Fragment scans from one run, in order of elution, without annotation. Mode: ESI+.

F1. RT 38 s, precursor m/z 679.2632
127.020 [0.04] 305.963 [0.07] 335.904 [0.04] 337.102 [0.53] 338.110 [0.08] 342.854 [0.04] 365.137 [1.00] 365.200 [0.04] 366.142 [0.25] 408.726 [0.04] 477.909 [0.04] 490.830 [0.05] 494.989 [0.09] 574.021 [0.06] 589.917 [0.05] 596.079 [0.04] 598.950 [0.06] 625.986 [0.09]

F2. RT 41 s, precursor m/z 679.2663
105.033 [0.08] 179.002 [0.06] 235.096 [0.06] 325.024 [0.04] 337.063 [0.06] 337.104 [0.64] 338.106 [0.21] 361.193 [0.04] 364.247 [0.09] 365.135 [1.00] 366.091 [0.05] 366.146 [0.18] 478.913 [0.05] 489.910 [0.04] 510.538 [0.04] 569.860 [0.05] 594.738 [0.05] 597.402 [0.05]

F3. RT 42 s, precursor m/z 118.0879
94.944 [0.11] 100.107 [0.03] 118.086 [1.00]

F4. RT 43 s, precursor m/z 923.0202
232.919 [0.06] 245.934 [0.09] 246.920 [0.09] 247.935 [0.11] 250.912 [0.12] 254.970 [0.10] 319.933 [0.08] 321.925 [0.15] 342.919 [0.08] 411.929 [0.06] 453.948 [0.11] 545.959 [0.11] 565.965 [0.18] 657.975 [0.08] 677.970 [0.32] 789.987 [0.58] 790.995 [0.09] 923.013 [1.00]

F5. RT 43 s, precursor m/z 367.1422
105.033 [0.06] 149.055 [0.03] 197.014 [0.03] 207.015 [0.03] 232.924 [0.03] 280.887 [0.02] 321.957 [0.04] 325.013 [0.03] 330.137 [0.02] 337.202 [0.03] 343.369 [0.03] 344.179 [0.02] 359.241 [0.04] 364.713 [0.03] 365.136 [1.00]

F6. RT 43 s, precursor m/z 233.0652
95.046 [0.43] 105.034 [0.67] 149.012 [0.50] 155.105 [0.48] 158.984 [0.79] 163.004 [0.57] 167.958 [0.38] 169.905 [0.45] 178.995 [0.50] 197.014 [1.00] 207.057 [0.69] 209.067 [0.81] 211.837 [0.67] 212.963 [0.52] 214.984 [0.38] 215.013 [0.52] 218.070 [0.45] 219.021 [0.64]

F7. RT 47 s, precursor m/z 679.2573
83.022 [0.03] 223.061 [0.03] 337.104 [0.66] 338.107 [0.11] 339.113 [0.04] 348.299 [0.05] 365.080 [0.03] 365.136 [1.00] 366.136 [0.37] 367.139 [0.05] 441.816 [0.03] 488.075 [0.03] 531.479 [0.03] 544.573 [0.04] 558.909 [0.04] 594.423 [0.04] 601.368 [0.03] 626.868 [0.03]

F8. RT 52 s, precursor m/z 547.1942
160.996 [0.05] 161.050 [0.05] 229.915 [0.03] 233.081 [0.13] 234.084 [0.08] 267.914 [0.04] 337.104 [1.00] 337.204 [0.03] 337.882 [0.05] 338.105 [0.27] 339.114 [0.04] 379.870 [0.04] 432.364 [0.04] 459.776 [0.03] 468.223 [0.03] 468.847 [0.03] 486.653 [0.04] 513.101 [0.05]

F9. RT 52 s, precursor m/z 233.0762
105.029 [0.05] 106.034 [0.03] 122.121 [0.04] 133.102 [0.03] 190.964 [0.03] 194.908 [0.04] 195.063 [0.07] 197.009 [0.06] 198.017 [0.03] 209.061 [0.14] 210.062 [0.04] 210.945 [0.04] 212.148 [0.04] 215.017 [0.07] 216.022 [0.04] 220.981 [0.05] 233.079 [1.00]

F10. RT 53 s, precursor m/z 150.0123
77.036 [0.13] 105.034 [1.00] 106.034 [0.19] 122.022 [0.19] 130.964 [0.10] 132.004 [0.20] 135.103 [0.29] 150.011 [0.90]

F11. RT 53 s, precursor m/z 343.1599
105.031 [0.21] 135.044 [0.05] 145.066 [0.03] 149.064 [0.04] 150.985 [0.03] 163.048 [0.03] 163.077 [1.00] 164.080 [0.14] 174.965 [0.03] 180.981 [0.04] 182.973 [0.03] 196.915 [0.03] 215.023 [0.03] 282.020 [0.02] 287.023 [0.02] 295.046 [0.06]

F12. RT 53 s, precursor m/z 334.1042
105.034 [0.12] 125.061 [0.04] 145.044 [0.05] 149.008 [0.04] 149.059 [1.00] 150.060 [0.14] 213.038 [0.06] 215.029 [0.09] 221.024 [0.04] 248.941 [0.03] 253.015 [0.04] 267.056 [0.03] 271.019 [0.03] 277.988 [0.03] 292.909 [0.05] 302.340 [0.04]

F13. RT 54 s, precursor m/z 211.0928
82.944 [0.08] 84.961 [0.11] 105.035 [0.30] 148.985 [0.07] 149.008 [0.08] 149.059 [1.00] 149.999 [0.08] 181.032 [0.10] 187.064 [0.10] 193.964 [0.08] 195.106 [0.07] 199.071 [0.07] 200.904 [0.08] 204.972 [0.08] 208.052 [0.08]

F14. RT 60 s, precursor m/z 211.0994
105.032 [0.53] 149.060 [1.00] 150.040 [0.07] 150.063 [0.19] 186.967 [0.11] 196.132 [0.12] 200.078 [0.13] 211.097 [0.16]

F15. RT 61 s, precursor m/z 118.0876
116.969 [0.18] 116.992 [0.07] 117.959 [0.08] 118.085 [1.00]

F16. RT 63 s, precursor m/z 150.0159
84.960 [0.27] 99.007 [0.18] 99.049 [0.24] 105.035 [1.00] 132.001 [0.26] 136.104 [0.17] 145.000 [0.12] 150.012 [0.49]

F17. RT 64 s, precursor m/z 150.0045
77.045 [0.10] 84.961 [0.24] 105.032 [1.00] 107.085 [0.12] 108.913 [0.11] 113.091 [0.12] 118.022 [0.17] 123.077 [0.17] 132.007 [0.15] 135.104 [0.26] 140.947 [0.14]

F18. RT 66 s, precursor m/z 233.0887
84.046 [0.41] 101.982 [0.37] 105.035 [0.96] 131.996 [0.22] 179.007 [0.25] 181.995 [0.25] 206.965 [0.36] 209.064 [1.00] 215.025 [0.54] 215.116 [0.37] 217.029 [0.26] 218.068 [0.61]

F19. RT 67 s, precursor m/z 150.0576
104.004 [0.12] 105.034 [1.00] 123.021 [0.10] 126.998 [0.09] 132.001 [0.08] 135.100 [0.06]

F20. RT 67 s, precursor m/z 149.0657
105.033 [1.00] 106.024 [0.17] 107.001 [0.08] 132.000 [0.06] 139.014 [0.05] 143.998 [0.08]

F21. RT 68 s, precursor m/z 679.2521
285.064 [0.10] 317.029 [0.05] 337.104 [0.79] 338.109 [0.20] 339.113 [0.05] 339.325 [0.04] 362.923 [0.10] 363.077 [0.05] 365.134 [1.00] 366.138 [0.39] 367.144 [0.07] 379.796 [0.05] 516.856 [0.05] 524.452 [0.05] 550.431 [0.05] 580.882 [0.08] 595.076 [0.06] 637.331 [0.05]

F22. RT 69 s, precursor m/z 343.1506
91.058 [0.10] 105.033 [0.27] 128.060 [0.04] 163.039 [0.04] 163.076 [1.00] 164.078 [0.15] 180.997 [0.04] 183.102 [0.03] 205.042 [0.04] 241.992 [0.04] 265.006 [0.05] 279.086 [0.05] 282.885 [0.04] 297.958 [0.03] 319.012 [0.04] 319.880 [0.06] 323.071 [0.04] 341.262 [0.04]

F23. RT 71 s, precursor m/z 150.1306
80.992 [0.21] 91.057 [0.15] 105.034 [1.00] 108.991 [0.17] 119.018 [0.24] 122.017 [0.18]

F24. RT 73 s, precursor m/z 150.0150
95.052 [0.34] 99.006 [0.38] 105.032 [1.00] 107.083 [0.23] 113.021 [0.20] 122.025 [0.29] 132.002 [0.34] 135.104 [0.14] 150.014 [0.93]

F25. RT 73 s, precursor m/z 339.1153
337.104 [1.00]

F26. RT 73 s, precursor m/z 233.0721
98.994 [0.21] 105.033 [1.00] 164.049 [0.31] 178.046 [0.29] 179.000 [0.47] 181.052 [0.28] 197.007 [0.62] 198.937 [0.32] 200.059 [0.28] 203.009 [0.30] 209.067 [0.27] 210.938 [0.32] 215.020 [0.72] 216.025 [0.22] 218.075 [0.32]

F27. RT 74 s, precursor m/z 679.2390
105.033 [0.05] 337.100 [0.53] 338.115 [0.11] 363.909 [0.03] 365.138 [1.00] 366.135 [0.30] 367.138 [0.04] 400.117 [0.04] 462.974 [0.04] 476.694 [0.04] 507.055 [0.04] 518.961 [0.06] 546.959 [0.04] 548.534 [0.03] 557.460 [0.04] 567.549 [0.04] 606.102 [0.04] 622.419 [0.05]

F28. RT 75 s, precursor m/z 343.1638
84.961 [0.05] 86.097 [0.04] 95.048 [0.04] 96.993 [0.03] 105.032 [0.50] 163.046 [0.05] 163.075 [1.00] 164.079 [0.17] 176.943 [0.05] 195.017 [0.04] 264.911 [0.08] 283.025 [0.03] 285.034 [0.04] 295.893 [0.04] 322.060 [0.03]

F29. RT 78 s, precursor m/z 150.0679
98.019 [0.16] 105.034 [1.00] 111.008 [0.18] 128.018 [0.11] 132.001 [0.14] 133.988 [0.18] 134.092 [0.13] 135.104 [0.23]

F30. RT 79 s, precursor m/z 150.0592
95.084 [0.14] 105.032 [1.00] 106.036 [0.23] 128.009 [0.14] 132.001 [0.33] 150.061 [0.92]

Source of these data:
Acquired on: maXis
Study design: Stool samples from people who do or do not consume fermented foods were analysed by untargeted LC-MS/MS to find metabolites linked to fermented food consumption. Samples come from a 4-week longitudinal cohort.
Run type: blank
Data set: Danone fermentation study
Keywords: fecal, fermentation, fermented foods
